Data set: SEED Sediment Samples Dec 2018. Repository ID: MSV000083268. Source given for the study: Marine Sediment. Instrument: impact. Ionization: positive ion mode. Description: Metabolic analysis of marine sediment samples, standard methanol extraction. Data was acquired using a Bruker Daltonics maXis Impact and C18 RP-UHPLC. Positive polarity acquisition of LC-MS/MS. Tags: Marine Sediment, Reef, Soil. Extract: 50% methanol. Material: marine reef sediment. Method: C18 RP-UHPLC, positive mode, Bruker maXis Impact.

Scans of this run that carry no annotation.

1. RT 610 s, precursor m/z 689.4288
90.976:5 158.961:39 200.951:15 216.921:52 218.919:19 226.949:100 310.926:5 336.921:5 352.893:12 420.873:7 596.033:7 686.434:18 687.422:8 689.427:25

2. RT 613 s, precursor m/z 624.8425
90.975:3 158.963:8 200.953:3 216.922:11 218.917:4 226.950:16 351.962:2 393.966:2 455.981:3 477.981:5 540.001:10 558.011:5 622.022:100 623.025:17

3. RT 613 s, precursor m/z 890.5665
158.963:23 200.951:20 216.922:33 218.916:18 226.950:95 294.935:14 352.900:14 362.923:18 410.855:13 412.855:10 420.880:22 750.456:14 824.525:9 890.567:100

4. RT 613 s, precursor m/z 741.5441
90.974:7 158.964:17 200.951:100 216.921:38 218.918:6 226.948:33 336.924:45 404.912:16 412.846:6 472.894:5 738.493:6 739.484:10 739.968:8 741.548:45

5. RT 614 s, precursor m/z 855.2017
158.961:7 174.951:3 200.950:8 216.921:5 226.951:14 242.939:3 310.925:5 336.927:3 378.912:8 446.903:3 824.523:4 825.032:3 853.551:4 855.197:100

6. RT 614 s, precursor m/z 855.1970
158.962:14 200.950:15 216.920:13 226.950:48 242.939:9 310.925:21 352.890:12 378.912:24 420.879:8 446.903:10 514.885:9 825.030:8 853.577:9 855.201:100

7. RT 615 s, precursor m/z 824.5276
158.962:25 200.950:15 216.921:47 218.916:10 226.949:100 227.950:6 352.894:20 354.895:8 362.922:10 420.879:20 430.909:14 488.864:10 684.407:7 824.529:51

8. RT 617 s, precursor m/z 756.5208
90.975:14 158.962:30 200.949:18 216.920:63 218.920:16 226.949:100 284.910:7 336.926:9 352.894:23 362.920:9 420.883:17 430.912:7 712.364:7 756.519:68

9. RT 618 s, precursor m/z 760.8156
90.975:9 158.962:19 200.952:11 216.920:46 218.917:18 226.949:100 352.894:23 354.895:9 362.924:14 420.880:14 422.879:6 757.027:6 757.533:18 758.027:6

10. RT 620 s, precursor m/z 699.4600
90.977:10 158.963:27 174.950:2 200.948:11 216.920:4 226.949:100 227.952:3 294.935:5 326.895:4 362.848:3 362.924:10 430.911:6 675.739:2 699.460:17

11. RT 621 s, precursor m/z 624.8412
90.974:4 158.962:8 200.950:4 216.922:13 218.917:4 226.949:17 393.969:3 455.982:2 475.986:2 540.001:9 558.011:4 622.022:100 623.025:13

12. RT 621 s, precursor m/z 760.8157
90.975:8 158.963:24 200.950:7 216.921:54 218.918:21 226.949:100 294.936:7 352.894:31 354.893:9 362.922:11 420.880:20 422.881:8 488.864:7 757.532:8

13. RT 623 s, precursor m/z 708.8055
90.976:9 158.963:21 200.950:100 216.922:23 226.947:31 242.941:6 300.894:7 310.930:8 336.923:34 352.901:8 368.886:8 378.909:12 707.164:10

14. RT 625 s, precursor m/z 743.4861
158.964:9 200.950:60 216.920:15 218.918:5 226.949:20 336.923:26 352.896:4 404.912:9 472.899:5 603.363:16 603.869:13 604.372:6 740.478:4 743.483:100

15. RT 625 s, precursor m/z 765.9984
90.977:6 158.961:19 200.950:11 216.919:7 218.918:19 226.949:100 294.936:7 354.893:11 362.923:11 422.876:7 430.909:8 625.377:16 625.884:5 765.999:32

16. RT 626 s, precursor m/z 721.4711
90.975:4 158.964:13 200.951:16 216.921:13 226.948:23 242.933:4 310.923:4 352.895:4 446.896:3 581.352:22 581.856:18 582.352:9 685.432:5 721.471:100

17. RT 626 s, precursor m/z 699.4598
90.974:7 158.964:14 200.951:11 216.919:4 226.950:72 294.935:2 362.920:8 430.910:4 559.339:16 559.841:14 560.337:3 696.796:2 697.465:2 699.457:100

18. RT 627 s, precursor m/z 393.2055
90.977:13 158.962:8 226.948:5 391.195:4 393.206:100

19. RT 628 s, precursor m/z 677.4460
90.976:4 158.961:6 200.950:100 216.920:16 218.920:8 226.949:18 268.935:5 336.922:21 404.909:6 537.325:16 537.826:11 538.335:6 675.419:4 677.445:95

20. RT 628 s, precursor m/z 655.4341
80.947:5 90.977:5 158.962:13 190.919:5 200.953:10 216.920:14 218.918:5 226.950:28 252.874:3 352.895:3 515.314:27 515.816:14 516.319:8 655.434:100

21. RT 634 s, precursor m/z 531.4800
64.977:3 90.975:12 158.962:18 190.923:3 200.949:16 226.950:7 227.953:2 531.482:100

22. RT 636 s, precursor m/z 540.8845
64.977:5 90.980:3 158.965:4 200.950:100 208.889:3 216.920:4 218.918:3 226.951:7 256.259:8 283.268:3 284.293:3 285.302:3 311.291:8 336.921:3

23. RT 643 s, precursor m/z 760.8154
90.975:10 158.962:22 200.951:11 216.920:42 218.917:20 226.950:100 227.954:8 284.908:4 294.938:6 352.894:27 354.897:8 362.921:9 420.879:18 430.906:5

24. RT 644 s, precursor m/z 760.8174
90.976:7 158.964:12 200.950:7 216.922:41 218.917:13 226.950:100 284.906:5 294.936:6 352.894:16 354.892:7 362.925:9 420.883:10 757.499:7 758.006:9

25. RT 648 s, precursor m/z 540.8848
64.977:9 158.961:10 200.950:100 201.957:4 216.919:12 218.920:4 226.949:8 256.263:16 282.282:3 283.264:7 284.294:9 311.294:15 312.298:7 336.923:6

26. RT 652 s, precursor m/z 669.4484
90.975:10 158.964:41 200.952:62 216.921:20 226.951:89 311.293:34 312.295:7 326.897:8 362.923:8 394.882:9 665.949:8 666.634:8 667.635:9 669.452:100

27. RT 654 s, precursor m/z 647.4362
90.976:7 158.959:9 200.952:15 216.918:15 218.919:9 226.950:33 645.500:5 647.438:100

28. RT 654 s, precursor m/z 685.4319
82.944:6 90.977:13 158.963:42 200.953:10 206.891:12 216.921:100 218.920:42 226.950:99 228.954:6 342.862:6 352.895:12 410.852:10 420.881:8 685.431:93

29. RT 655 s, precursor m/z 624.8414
90.976:11 158.963:20 200.951:4 216.920:19 218.919:6 226.949:38 352.894:4 393.972:3 455.980:3 475.987:4 477.989:3 540.003:16 622.025:100 623.025:18

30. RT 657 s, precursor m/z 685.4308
80.948:1 158.962:1 200.950:1 216.921:4 218.918:2 226.951:3 352.894:1 685.430:100
